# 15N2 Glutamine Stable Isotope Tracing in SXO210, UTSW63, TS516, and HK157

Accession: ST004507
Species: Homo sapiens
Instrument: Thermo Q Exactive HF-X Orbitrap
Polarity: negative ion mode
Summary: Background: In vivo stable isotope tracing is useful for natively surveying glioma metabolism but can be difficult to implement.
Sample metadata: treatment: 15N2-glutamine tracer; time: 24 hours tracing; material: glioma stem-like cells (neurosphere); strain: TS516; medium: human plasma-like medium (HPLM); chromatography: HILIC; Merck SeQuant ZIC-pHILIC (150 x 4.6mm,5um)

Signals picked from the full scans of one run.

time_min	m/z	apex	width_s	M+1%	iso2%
3.92	138.987	2.3e5	64	-	-
3.92	198.954	1.6e5	34	-	-
3.92	83.025	4.5e4	68	-	-
3.92	184.963	4.1e4	69	-	-
3.92	299.026	3.7e4	56	-	-
3.94	194.940	8.8e4	45	-	-
3.94	258.921	8.7e4	43	-	-
3.94	211.965	7.8e4	28	-	-
3.94	157.050	4.0e4	68	-	-
3.96	192.957	2.0e5	84	-	-
3.96	73.018	4.9e4	36	-	-
3.96	116.962	4.3e4	47	-	-
3.96	73.030	4.0e4	16	-	-
3.96	246.890	3.8e4	42	-	-
3.98	210.913	1.3e5	41	-	-
3.98	192.066	1.2e5	13	-	-
3.98	94.998	9.1e4	21	-	-
3.98	73.041	6.9e4	83	-	-
3.98	174.964	4.6e4	16	-	-
3.98	139.975	4.6e4	60	-	-
3.98	150.947	4.5e4	34	-	-
3.98	75.966	4.5e4	32	-	-
3.98	203.032	4.1e4	7	-	-
3.98	223.919	3.7e4	88	-	-
3.99	168.913	6.2e4	25	-	-
3.99	198.965	5.7e4	12	-	-
3.99	105.017	5.3e4	35	-	-
3.99	127.999	5.1e4	35	-	-
3.99	141.020	4.4e4	22	-	-
4.01	101.062	9.8e4	11	-	-
4.01	384.985	6.3e4	32	-	-
4.01	278.845	5.0e4	72	-	-
4.01	254.874	4.6e4	45	-	-
4.01	222.976	3.5e4	40	-	-
4.03	94.925	1.0e5	42	-	-
4.03	152.939	9.8e4	41	-	-
4.03	173.963	6.9e4	40	-	-
4.03	224.864	6.9e4	12	-	-
4.03	74.962	5.0e4	33	-	-
4.03	160.969	4.3e4	32	-	-
4.05	176.983	4.4e5	87	-	-
4.05	134.973	2.2e5	57	-	-
4.05	384.959	9.3e4	36	-	-
4.05	108.983	3.9e4	73	-	-
4.07	96.977	1.5e5	25	-	-
4.07	174.954	6.3e4	123	-	-
4.07	137.991	5.7e4	31	-	-
4.07	157.989	5.6e4	45	-	-
4.07	158.082	3.8e4	33	-	-
4.09	120.035	8.8e4	43	-	-
4.09	296.006	5.3e4	61	-	-
4.09	270.880	4.5e4	46	-	-
4.09	216.918	3.6e4	15	-	-
4.11	156.955	6.9e4	28	-	-
4.11	302.928	3.8e4	8	-	-
4.11	164.984	3.6e4	42	-	-
4.13	121.031	3.3e5	61	-	-
4.13	220.936	3.7e4	55	-	-
4.15	166.054	7.2e5	11	-	-
4.15	73.041	5.1e4	23	-	-
4.15	230.032	4.9e4	23	-	-
4.15	101.080	4.2e4	23	-	-
4.15	136.045	4.1e4	23	-	-
4.15	131.071	3.6e4	53	-	-
4.17	384.828	6.4e4	15	-	-
4.19	168.985	1.0e5	41	-	-
4.19	140.985	5.2e4	28	-	-
4.19	185.014	5.1e4	18	-	-
4.21	190.054	2.5e5	9	-	-
4.21	384.986	6.6e4	27	-	-
4.21	101.079	5.1e4	86	-	-
4.21	212.874	4.3e4	91	-	-
4.25	384.959	1.0e5	26	-	-
4.25	73.018	6.7e4	26	-	-
4.25	186.077	3.9e4	56	-	-
4.27	126.017	5.6e5	267	4	-
4.27	384.833	8.0e4	35	-	-
4.27	146.046	6.1e4	12	-	-
4.27	720.897	4.4e4	22	131	-
4.29	168.949	1.2e5	23	-	-
4.29	172.929	9.6e4	62	-	-
4.29	94.998	7.2e4	8	-	-
4.29	124.996	5.6e4	14	-	-
4.29	141.048	4.9e4	19	-	-
4.29	238.900	4.8e4	42	-	-
4.29	229.113	4.2e4	19	-	-
4.31	385.113	8.4e4	41	-	-
4.31	212.079	6.5e4	50	-	-
4.31	262.872	4.5e4	66	-	-
4.33	224.864	6.9e4	19	-	-
4.33	166.016	4.8e4	11	-	-
4.35	133.991	2.5e5	8	-	-
4.35	96.977	1.2e5	40	-	-
4.37	149.994	1.2e5	7	-	-
4.39	166.054	7.8e5	16	-	-
4.39	136.999	7.5e5	32	-	-
4.39	216.124	7.3e4	8	-	-
4.39	160.949	5.1e4	86	-	-
4.41	326.110	2.4e5	11	15	-
4.41	302.066	1.6e5	11	-	-
